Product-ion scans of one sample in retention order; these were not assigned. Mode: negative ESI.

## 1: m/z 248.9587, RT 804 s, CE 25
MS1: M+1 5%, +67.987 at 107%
112.9838[100];180.9106[8];136.9079[3];180.9712[2]

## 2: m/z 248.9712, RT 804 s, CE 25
112.9838[100];248.9712[72];180.9104[8];136.9081[2]

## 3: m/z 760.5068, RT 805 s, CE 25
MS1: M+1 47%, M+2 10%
126.9031[100]

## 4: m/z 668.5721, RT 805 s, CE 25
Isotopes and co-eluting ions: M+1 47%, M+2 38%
369.3340[100];412.3764[81];424.3797[74];567.4213[62];144.8929[55];82.8655[45]

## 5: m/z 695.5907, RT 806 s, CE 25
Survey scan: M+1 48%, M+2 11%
255.2315[100];229.2655[99];399.0525[78];452.3062[71]

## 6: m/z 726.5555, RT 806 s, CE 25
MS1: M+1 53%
711.5320[100];726.5556[55];696.5083[11];219.0638[6];79.0582[3]

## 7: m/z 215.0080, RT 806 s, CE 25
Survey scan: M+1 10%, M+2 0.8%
215.0078[100];214.9585[1]

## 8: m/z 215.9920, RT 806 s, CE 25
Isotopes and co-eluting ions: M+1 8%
215.9914[100];144.0072[2]

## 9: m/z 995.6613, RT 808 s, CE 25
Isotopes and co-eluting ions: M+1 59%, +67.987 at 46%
112.9838[100];799.6653[19];180.9709[10]

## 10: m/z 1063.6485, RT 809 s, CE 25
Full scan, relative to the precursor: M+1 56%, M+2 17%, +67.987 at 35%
112.9838[100];248.9586[11];180.9717[10];799.6594[3];180.8978[2]

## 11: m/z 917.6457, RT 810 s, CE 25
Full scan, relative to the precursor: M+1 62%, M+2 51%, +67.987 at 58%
102.9551[100];799.6656[26];157.1868[3];198.0464[3]

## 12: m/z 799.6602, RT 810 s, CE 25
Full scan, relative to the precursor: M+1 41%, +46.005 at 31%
799.6652[100];168.0412[24];78.9573[7];199.9090[1]

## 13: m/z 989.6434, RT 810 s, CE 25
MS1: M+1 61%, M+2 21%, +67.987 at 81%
174.9542[100];146.9593[27];118.9644[3];104.9520[2]

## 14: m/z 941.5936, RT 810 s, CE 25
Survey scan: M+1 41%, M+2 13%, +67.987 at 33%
799.6656[100];126.9032[92];168.0415[14];303.2306[7];880.6755[5];787.3384[4];176.9203[4];159.1976[3];463.0557[3];91.9536[3];105.9122[3];100.0790[3]

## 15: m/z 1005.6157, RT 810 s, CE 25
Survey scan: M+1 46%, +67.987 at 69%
146.9367[100];190.9263[58];102.9470[50];267.9665[40];899.5941[36];615.3581[24];78.9573[15];145.9396[8];660.3543[8];332.7838[5]

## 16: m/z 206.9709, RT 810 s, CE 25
162.9810[100];206.9709[47];118.9912[15];164.8935[6];121.0276[5]

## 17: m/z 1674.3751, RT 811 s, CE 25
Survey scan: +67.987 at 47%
799.6649[100];800.6686[7];168.0411[7];88.8508[4];78.9573[3]

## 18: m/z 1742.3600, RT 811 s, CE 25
112.9838[100];799.6648[47];174.0431[8];405.1483[8];1623.6392[8];101.7492[8];351.0535[8];105.9845[8];778.6354[8];472.6349[7];98.2612[7];558.8610[7];209.1975[7];316.1974[7]

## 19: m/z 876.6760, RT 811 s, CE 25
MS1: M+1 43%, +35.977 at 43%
799.6671[100];303.2308[20];420.4388[15];589.0472[15];110.9268[14];144.8781[14];233.1901[14];116.9937[13]

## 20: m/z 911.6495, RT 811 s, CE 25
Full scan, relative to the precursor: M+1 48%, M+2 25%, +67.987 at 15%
96.9583[100];548.0424[3];911.6411[2];537.8051[2];201.8999[2]

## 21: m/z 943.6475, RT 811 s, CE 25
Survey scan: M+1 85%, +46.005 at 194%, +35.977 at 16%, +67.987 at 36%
799.6656[100];801.6735[24];126.9032[23];128.9580[18];168.0413[13];800.6627[6];421.5002[6];388.7178[5]

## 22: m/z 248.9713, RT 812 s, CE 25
248.9713[100];112.9838[8];230.1940[1];83.0183[1]

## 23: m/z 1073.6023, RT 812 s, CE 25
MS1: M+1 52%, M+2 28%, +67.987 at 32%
112.9837[100];190.9261[66];146.9365[46];110.9271[20];102.9473[17];75.0596[16];366.8514[16];339.8757[15];82.8906[14]

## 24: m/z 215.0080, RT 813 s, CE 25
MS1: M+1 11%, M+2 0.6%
215.0078[100];215.0561[1];214.9590[1]

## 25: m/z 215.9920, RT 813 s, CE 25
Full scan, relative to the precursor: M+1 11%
215.9914[100];144.0069[2]

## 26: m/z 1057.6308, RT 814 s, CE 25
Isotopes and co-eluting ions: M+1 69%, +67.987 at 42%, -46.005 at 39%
174.9541[100];242.9414[13];146.9601[11];258.9668[3];317.2809[3];120.8661[3];770.3723[3];76.0352[2]

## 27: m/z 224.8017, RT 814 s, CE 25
224.8015[100];126.9031[6];144.8897[3];181.1211[3];157.0477[2];110.9309[2];77.0574[2]

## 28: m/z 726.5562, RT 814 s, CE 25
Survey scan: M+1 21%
711.5267[100];726.5604[51];525.0254[11];144.0752[10];110.9275[10];164.8320[10];285.8002[9]

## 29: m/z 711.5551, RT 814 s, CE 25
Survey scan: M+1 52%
665.6255[100];314.6765[59];403.8629[55];281.2468[55];207.1296[49];89.1023[44]

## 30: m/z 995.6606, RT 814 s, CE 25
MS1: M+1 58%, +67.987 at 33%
112.9838[100];799.6647[19];180.9711[10]

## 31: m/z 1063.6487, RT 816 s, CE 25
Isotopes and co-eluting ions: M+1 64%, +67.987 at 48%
112.9838[100];180.9713[12];248.9583[9];799.6688[3]

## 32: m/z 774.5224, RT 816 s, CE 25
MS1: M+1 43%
126.9032[100];719.9226[2]

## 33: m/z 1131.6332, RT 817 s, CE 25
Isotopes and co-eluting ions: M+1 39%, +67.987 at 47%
112.9839[100];248.9587[34];180.9714[24];316.9460[5];401.8189[4];587.1217[4];178.1084[3]

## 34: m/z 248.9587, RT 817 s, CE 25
112.9839[100];180.9111[8];136.9085[2];180.9721[2]

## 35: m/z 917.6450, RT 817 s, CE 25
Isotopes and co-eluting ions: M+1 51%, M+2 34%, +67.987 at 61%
102.9552[100];799.6701[27];168.0384[6];79.0548[4];185.1501[4]

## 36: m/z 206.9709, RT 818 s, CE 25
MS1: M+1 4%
162.9810[100];206.9707[46];118.9912[17];164.8936[9];121.0278[4];139.0041[4]

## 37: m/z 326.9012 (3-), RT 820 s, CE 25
146.9367[100];190.9262[93];102.9474[17];146.8991[6];229.3691[6];112.9841[5];301.5387[4];98.2584[4];942.1020[4];656.0297[4];823.2589[4];242.6109[4];97.9981[3];77.9753[3]

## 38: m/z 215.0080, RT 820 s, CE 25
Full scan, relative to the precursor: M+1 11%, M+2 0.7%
215.0079[100];214.9585[1];215.1269[1]

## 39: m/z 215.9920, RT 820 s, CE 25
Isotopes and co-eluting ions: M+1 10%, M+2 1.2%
215.9915[100];144.0071[2]

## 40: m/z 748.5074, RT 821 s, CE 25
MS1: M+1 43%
126.9031[100]

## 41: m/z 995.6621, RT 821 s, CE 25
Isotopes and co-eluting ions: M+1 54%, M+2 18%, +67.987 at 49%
112.9838[100];799.6721[17];180.9717[10];110.9352[5];808.4549[4];385.7245[4];162.8585[4];599.7006[3];314.2206[3]

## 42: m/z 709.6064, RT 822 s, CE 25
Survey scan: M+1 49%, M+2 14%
110.9279[100];518.1466[85];80.9191[75];115.9694[69];128.0729[69]

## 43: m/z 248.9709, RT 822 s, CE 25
112.9838[100];248.9713[88];180.9108[10]

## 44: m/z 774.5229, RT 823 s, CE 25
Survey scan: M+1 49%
126.9031[100]

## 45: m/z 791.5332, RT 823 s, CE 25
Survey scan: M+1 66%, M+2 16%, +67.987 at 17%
791.5307[100];745.5289[62];103.9186[44];507.2971[30];479.3040[21];703.5161[18];671.5369[18];185.9470[16];159.9317[16];539.2921[14];461.2935[14];773.4957[13];87.9237[12];125.0957[12];701.5320[11];459.4625[11];121.9985[11];87.1053[10]

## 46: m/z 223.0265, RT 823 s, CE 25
223.0264[100];154.9945[3];179.1065[2];168.0511[1];144.9070[1]

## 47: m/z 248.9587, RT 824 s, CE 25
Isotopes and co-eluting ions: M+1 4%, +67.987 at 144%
112.9838[100];180.9106[12];136.9079[2]

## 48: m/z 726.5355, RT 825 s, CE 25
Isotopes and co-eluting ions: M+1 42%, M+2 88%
78.9172[100];301.5261[4];98.2613[3];96.7531[2]

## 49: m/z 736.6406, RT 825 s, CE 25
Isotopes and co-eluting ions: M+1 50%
89.0227[100];88.9862[5];126.9029[5];87.0069[5];381.2674[2];543.3631[2];318.2427[2];92.1209[2];88.0022[2]

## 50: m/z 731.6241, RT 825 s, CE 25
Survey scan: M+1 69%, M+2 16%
84.0074[100];646.6114[41];80.9147[12];582.6575[12];463.2481[9];90.1028[9];144.8880[9]

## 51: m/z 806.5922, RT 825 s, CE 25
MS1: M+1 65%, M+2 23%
115.9189[100];158.9736[78];126.9034[22];628.5168[16];197.9370[10];746.5457[10];255.2332[9];100.9310[9];114.9530[8];389.0794[7];110.8759[7]

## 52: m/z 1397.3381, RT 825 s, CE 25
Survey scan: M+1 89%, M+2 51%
165.0392[100];223.0263[97];91.0203[67];239.0577[37];149.0082[36];224.0265[17];166.0396[15];1177.1252[12];613.4272[9];102.0104[9];143.1014[9]

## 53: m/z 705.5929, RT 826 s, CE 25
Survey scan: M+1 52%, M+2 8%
229.2716[100];104.3857[50];98.2627[50];89.8061[45];80.2115[44];168.0335[43];138.1002[43];77.3062[39]

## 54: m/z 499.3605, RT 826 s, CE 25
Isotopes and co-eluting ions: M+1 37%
255.2314[100];125.0954[93];499.3633[59];261.1327[55];187.0957[53];243.1219[45];294.8860[8];158.9769[8];226.9647[7];270.1954[6];110.9314[6];171.0130[6];348.7750[5];398.4029[5];77.9324[5];129.9144[5]

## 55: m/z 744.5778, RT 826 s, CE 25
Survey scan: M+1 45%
96.9583[100];281.2466[8];110.9249[6];265.9188[5];674.3066[4];249.7742[4];234.0666[4]

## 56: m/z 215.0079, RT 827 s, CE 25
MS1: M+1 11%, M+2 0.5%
215.0079[100];215.0560[1];214.9588[1]

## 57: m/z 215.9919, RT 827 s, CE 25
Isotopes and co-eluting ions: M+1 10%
215.9918[100];144.0072[2]

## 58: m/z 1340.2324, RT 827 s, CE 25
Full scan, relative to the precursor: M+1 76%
646.6113[100];281.7101[57];274.1488[50];88.9687[46];206.9718[43]

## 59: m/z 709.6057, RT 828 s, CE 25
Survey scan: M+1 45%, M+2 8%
301.5567[100];98.2618[64];438.2376[53];105.1616[50];91.3100[47]

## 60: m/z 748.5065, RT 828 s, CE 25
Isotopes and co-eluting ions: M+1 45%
126.9031[100]

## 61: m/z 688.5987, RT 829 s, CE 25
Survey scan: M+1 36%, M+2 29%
688.6041[100];110.9281[89];129.0097[79];221.8341[72]

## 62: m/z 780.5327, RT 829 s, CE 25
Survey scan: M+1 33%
126.9032[100];115.9189[18];158.9736[17];580.7873[3];287.8624[2]

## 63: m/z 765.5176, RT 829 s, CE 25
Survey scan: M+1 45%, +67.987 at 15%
765.5158[100];719.5080[49];103.9181[47];481.2844[34];226.7509[24];87.9234[19];185.9483[18];485.2796[16];159.9321[15];673.5024[15];499.2948[12];747.4684[11];441.2912[11];675.5151[10];720.5238[10];705.5051[10];177.9543[8];288.9363[8]

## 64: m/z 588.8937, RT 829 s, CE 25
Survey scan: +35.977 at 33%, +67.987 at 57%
266.2470[100];378.3350[27];112.9840[21];248.9580[16];180.9712[11];394.3666[10];316.9472[5];338.3397[5];147.1391[5];316.8841[5];384.8667[4];278.7251[3]

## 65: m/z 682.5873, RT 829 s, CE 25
301.5353[100];126.2093[39];457.5836[38];288.3386[37];208.1911[34];79.4327[31]

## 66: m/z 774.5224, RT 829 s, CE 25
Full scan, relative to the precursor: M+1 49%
126.9031[100]

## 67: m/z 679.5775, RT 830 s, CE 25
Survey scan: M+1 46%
261.1877[100];209.2207[80];243.7841[78];144.8807[75]

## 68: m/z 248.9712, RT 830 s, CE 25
112.9838[100];248.9713[78];180.9109[11];136.9081[2]

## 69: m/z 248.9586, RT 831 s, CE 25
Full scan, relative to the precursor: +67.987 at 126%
112.9838[100];180.9106[11]

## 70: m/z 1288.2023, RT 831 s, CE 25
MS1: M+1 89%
620.5956[100];231.2501[49];763.5222[36];681.9465[32];626.3782[31];154.1854[31];365.4144[30];453.2986[30];404.2105[28]

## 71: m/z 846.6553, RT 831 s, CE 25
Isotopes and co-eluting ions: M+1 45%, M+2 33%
846.6564[100];810.6760[24];786.6536[21];648.6227[16];548.7520[10];110.9328[10]

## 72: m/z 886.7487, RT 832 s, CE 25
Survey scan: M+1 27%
265.1459[100];241.0101[12];303.2323[9];283.2620[8];304.2340[5];284.2670[4];710.9398[3];96.9590[3];628.5642[3]

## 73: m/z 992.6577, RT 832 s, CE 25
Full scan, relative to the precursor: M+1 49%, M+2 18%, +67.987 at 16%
112.9838[100];180.9709[14];832.6414[4];521.2828[3];251.2896[3];965.6415[3];771.0632[3];924.1686[3];97.8728[3];202.1062[2]

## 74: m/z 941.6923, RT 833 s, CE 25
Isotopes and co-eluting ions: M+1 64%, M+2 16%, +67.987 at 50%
112.9838[100];126.9034[19];813.6777[13];128.9579[8];305.2462[5];628.9833[4];98.9906[3];144.8793[3];79.0310[3];89.9624[2]

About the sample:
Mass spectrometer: Thermo Q Exactive Plus Orbitrap
Method: negative mode, reversed phase C18
Run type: pooled QC
Sample: material: Liver; chromatography: Reversed phase; ACQUITY UPLC CSH C18 (100 x 2.1mm,1.7um)
Title: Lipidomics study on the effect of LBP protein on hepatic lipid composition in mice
